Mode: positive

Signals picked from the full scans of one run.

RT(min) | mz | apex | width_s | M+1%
10.47 | 127.976 | 5.1e0 | 5 | -
10.48 | 404.339 | 1.1e1 | 3 | -
10.49 | 659.359 | 1.4e1 | 4 | -
10.49 | 309.214 | 5.1e0 | 4 | -
10.49 | 128.956 | 3.1e1 | 18 | -
10.49 | 158.007 | 1.0e1 | 3 | -
10.49 | 595.281 | 9.1e0 | 4 | -
10.49 | 100.014 | 8.9e0 | 7 | -
10.50 | 699.365 | 3.4e1 | 4 | -
10.50 | 102.098 | 1.2e1 | 3 | -
10.50 | 144.980 | 4.4e0 | 4 | -
10.51 | 112.522 | 1.1e1 | 13 | -
10.51 | 696.400 | 6.1e0 | 3 | -
10.51 | 733.263 | 4.1e0 | 7 | -
10.52 | 102.129 | 6.1e0 | 8 | -
10.53 | 137.997 | 5.1e0 | 8 | -
10.54 | 335.270 | 2.6e1 | 4 | -
10.54 | 186.961 | 2.5e1 | 7 | -
10.54 | 159.972 | 9.1e0 | 2 | -
10.54 | 142.970 | 9.1e0 | 2 | -
10.54 | 110.519 | 5.1e0 | 7 | -
10.54 | 701.357 | 5.1e0 | 4 | -
10.55 | 381.264 | 1.0e1 | 4 | -
10.56 | 182.983 | 2.4e1 | 7 | -
10.56 | 153.981 | 6.1e0 | 4 | -
10.57 | 100.510 | 2.9e1 | 20 | -
10.57 | 101.099 | 5.1e0 | 3 | -
10.58 | 366.373 | 7.1e0 | 8 | -
10.59 | 117.965 | 7.1e0 | 6 | -
10.59 | 109.524 | 4.1e0 | 4 | -
10.59 | 107.080 | 4.1e0 | 5 | -
10.60 | 477.270 | 2.2e1 | 4 | -
10.60 | 154.996 | 2.1e1 | 5 | -
10.60 | 111.983 | 1.4e1 | 8 | -
10.60 | 617.235 | 7.1e0 | 3 | -
10.60 | 335.264 | 1.9e1 | 5 | -
10.63 | 695.411 | 1.3e1 | 3 | -
10.63 | 156.969 | 5.1e0 | 4 | -
10.63 | 114.020 | 5.1e0 | 5 | -
10.64 | 731.296 | 9.1e0 | 4 | -
10.64 | 700.350 | 7.1e0 | 6 | -
10.64 | 242.890 | 5.1e0 | 5 | -
10.65 | 165.996 | 8.1e0 | 4 | -
10.65 | 139.991 | 3.0e1 | 11 | -
10.65 | 102.127 | 5.1e0 | 4 | -
10.66 | 142.960 | 1.3e1 | 4 | -
10.66 | 147.974 | 5.1e0 | 3 | -
10.67 | 201.014 | 1.7e1 | 7 | -
10.67 | 169.980 | 9.8e0 | 4 | -
10.67 | 107.070 | 5.1e0 | 3 | -
10.67 | 577.293 | 5.1e0 | 4 | -
10.68 | 149.038 | 5.1e0 | 3 | -
10.69 | 477.285 | 1.2e1 | 13 | -
10.69 | 117.968 | 5.1e0 | 3 | -
10.70 | 112.954 | 7.2e0 | 5 | -
10.70 | 139.019 | 5.8e0 | 5 | -
10.71 | 223.990 | 6.1e0 | 6 | -
10.71 | 100.510 | 2.5e1 | 5 | -
10.71 | 730.274 | 1.6e1 | 4 | -
10.72 | 354.282 | 1.4e1 | 8 | -
10.73 | 335.260 | 1.5e1 | 3 | -
10.73 | 492.264 | 8.1e0 | 6 | -
10.74 | 184.986 | 1.9e1 | 4 | -
10.74 | 155.000 | 1.9e1 | 7 | -
10.74 | 699.353 | 1.6e1 | 5 | -
10.74 | 124.960 | 5.1e0 | 5 | -
10.75 | 115.970 | 2.4e1 | 14 | -
10.75 | 125.976 | 4.1e0 | 4 | -
10.76 | 241.889 | 1.8e1 | 4 | -
10.76 | 102.094 | 1.7e1 | 13 | -
10.76 | 141.000 | 1.1e1 | 10 | -
10.76 | 115.965 | 1.6e1 | 5 | -
10.76 | 156.996 | 8.2e0 | 5 | -
10.76 | 145.952 | 6.4e0 | 5 | -
10.77 | 476.285 | 3.5e1 | 4 | -
10.79 | 139.994 | 2.6e1 | 3 | -
10.79 | 130.011 | 9.1e0 | 3 | -
10.82 | 577.279 | 1.3e1 | 6 | -
10.82 | 184.990 | 2.3e1 | 7 | -
10.84 | 157.998 | 8.5e0 | 4 | -
10.84 | 595.309 | 6.1e0 | 3 | -
10.84 | 183.997 | 4.1e0 | 5 | -
10.84 | 102.014 | 4.1e0 | 6 | -
10.84 | 114.967 | 4.1e0 | 5 | -
10.85 | 128.957 | 2.6e1 | 8 | -
10.85 | 101.070 | 1.0e1 | 8 | -
10.86 | 476.277 | 3.3e1 | 6 | -
10.86 | 186.966 | 2.7e1 | 5 | -
10.87 | 278.228 | 1.8e1 | 6 | -
10.87 | 142.965 | 6.7e0 | 7 | -
10.88 | 143.961 | 2.3e1 | 4 | -
10.89 | 241.894 | 1.5e1 | 4 | -
10.90 | 102.095 | 1.3e1 | 12 | -
10.90 | 101.513 | 5.1e0 | 4 | -
10.91 | 101.012 | 4.1e0 | 4 | -
10.91 | 163.996 | 4.1e0 | 6 | -
10.92 | 139.992 | 2.7e1 | 4 | -
10.93 | 169.983 | 9.2e0 | 4 | -
10.93 | 109.524 | 5.2e0 | 4 | -
10.94 | 101.075 | 7.1e0 | 4 | -
10.95 | 141.001 | 1.1e1 | 2 | -
10.96 | 505.258 | 2.9e1 | 9 | -
10.96 | 303.889 | 8.1e0 | 2 | -
10.97 | 128.954 | 2.4e1 | 6 | -
10.97 | 145.964 | 1.2e1 | 3 | -
10.97 | 112.970 | 7.1e0 | 3 | -
10.97 | 159.970 | 7.1e0 | 5 | -
10.97 | 470.246 | 4.1e0 | 5 | -
10.98 | 100.012 | 1.2e1 | 10 | -
10.98 | 111.522 | 2.8e1 | 16 | -
10.98 | 101.509 | 6.9e0 | 6 | -
10.99 | 143.964 | 2.6e1 | 7 | -
10.99 | 241.889 | 1.8e1 | 6 | -
10.99 | 111.986 | 1.2e1 | 9 | -
10.99 | 138.980 | 7.1e0 | 4 | -
10.99 | 125.974 | 5.1e0 | 4 | -
11.00 | 117.977 | 5.9e0 | 4 | -
11.01 | 139.986 | 2.9e1 | 4 | -
11.02 | 159.962 | 5.1e0 | 4 | -
11.04 | 107.078 | 4.1e0 | 5 | -
11.04 | 469.245 | 1.4e1 | 2 | -
11.04 | 140.998 | 1.4e1 | 4 | -
11.04 | 138.986 | 7.1e0 | 8 | -
11.04 | 124.957 | 5.1e0 | 5 | -
11.04 | 135.119 | 3.0e0 | 5 | -
11.05 | 558.174 | 8.1e0 | 3 | -
11.05 | 163.998 | 6.1e0 | 5 | -
11.05 | 169.972 | 5.7e0 | 4 | -
11.06 | 366.375 | 2.0e1 | 5 | -
11.06 | 117.959 | 1.3e1 | 5 | -
11.07 | 145.963 | 8.8e0 | 5 | -
11.07 | 158.006 | 8.1e0 | 8 | -
11.08 | 115.969 | 2.3e1 | 18 | -
11.08 | 223.991 | 7.8e0 | 5 | -
11.08 | 102.009 | 5.1e0 | 3 | -
11.09 | 139.989 | 3.4e1 | 3 | -
11.09 | 100.016 | 1.1e1 | 5 | -
11.09 | 184.988 | 2.4e1 | 9 | -
11.09 | 101.070 | 9.1e0 | 12 | -
11.09 | 102.128 | 5.1e0 | 5 | -
11.09 | 160.977 | 5.1e0 | 2 | -
11.10 | 112.517 | 1.4e1 | 6 | -
11.10 | 110.517 | 9.1e0 | 4 | -
11.10 | 245.885 | 5.4e0 | 5 | -
11.11 | 561.186 | 6.1e0 | 4 | -
11.11 | 182.190 | 6.1e0 | 4 | -
11.12 | 487.264 | 1.0e1 | 4 | -
11.13 | 111.987 | 1.5e1 | 5 | -
11.13 | 169.983 | 1.0e1 | 10 | -
11.13 | 412.215 | 9.1e0 | 2 | -
11.13 | 101.017 | 4.1e0 | 3 | -
11.14 | 171.156 | 5.9e0 | 4 | -
11.14 | 103.966 | 4.1e0 | 4 | -
11.15 | 579.289 | 4.2e1 | 5 | -
11.15 | 581.275 | 1.0e1 | 5 | -
11.15 | 102.031 | 7.1e0 | 3 | -
11.15 | 153.965 | 6.1e0 | 5 | -
11.15 | 128.957 | 2.3e1 | 3 | -
11.15 | 154.997 | 1.6e1 | 9 | -
11.16 | 102.091 | 1.5e1 | 9 | -
11.16 | 101.509 | 7.1e0 | 4 | -
11.16 | 242.887 | 6.1e0 | 5 | -
11.17 | 111.520 | 2.7e1 | 7 | -
11.17 | 112.960 | 8.1e0 | 4 | -
11.17 | 107.071 | 5.1e0 | 6 | -
11.18 | 635.192 | 1.8e1 | 4 | -
11.18 | 165.988 | 8.1e0 | 9 | -
11.20 | 100.012 | 1.0e1 | 8 | -
11.20 | 596.326 | 1.0e1 | 2 | -
11.20 | 353.275 | 2.1e1 | 7 | -
11.20 | 633.204 | 1.3e1 | 4 | -
11.20 | 101.070 | 9.7e0 | 4 | -
11.20 | 142.964 | 5.1e0 | 5 | -
11.21 | 580.299 | 1.4e1 | 6 | -
11.21 | 367.386 | 5.1e0 | 4 | -
11.21 | 522.867 | 4.1e0 | 5 | -
11.23 | 112.962 | 1.0e1 | 5 | -
11.23 | 101.008 | 7.1e0 | 3 | -
11.24 | 139.992 | 3.2e1 | 16 | -
11.24 | 183.994 | 4.1e0 | 3 | -
11.25 | 158.967 | 3.6e1 | 3 | -
11.25 | 102.128 | 8.6e0 | 5 | -
11.25 | 138.989 | 8.1e0 | 4 | -
11.25 | 334.250 | 1.6e1 | 4 | -
11.26 | 505.267 | 2.9e1 | 3 | -
11.27 | 140.995 | 1.5e1 | 6 | -
11.27 | 102.096 | 1.4e1 | 4 | -
11.29 | 158.001 | 7.1e0 | 5 | -
11.30 | 482.323 | 4.1e0 | 4 | -
11.31 | 505.255 | 2.8e1 | 3 | -
11.31 | 165.990 | 1.1e1 | 3 | -
11.31 | 508.255 | 4.1e0 | 4 | -
11.31 | 565.168 | 3.0e0 | 5 | -
11.31 | 527.248 | 2.6e1 | 5 | -
11.31 | 982.550 | 7.1e0 | 5 | -
11.32 | 258.884 | 4.1e0 | 3 | -
11.33 | 259.210 | 1.4e1 | 6 | -
11.33 | 169.985 | 1.0e1 | 3 | -
11.33 | 138.979 | 8.3e0 | 6 | -
11.35 | 101.513 | 7.1e0 | 5 | -
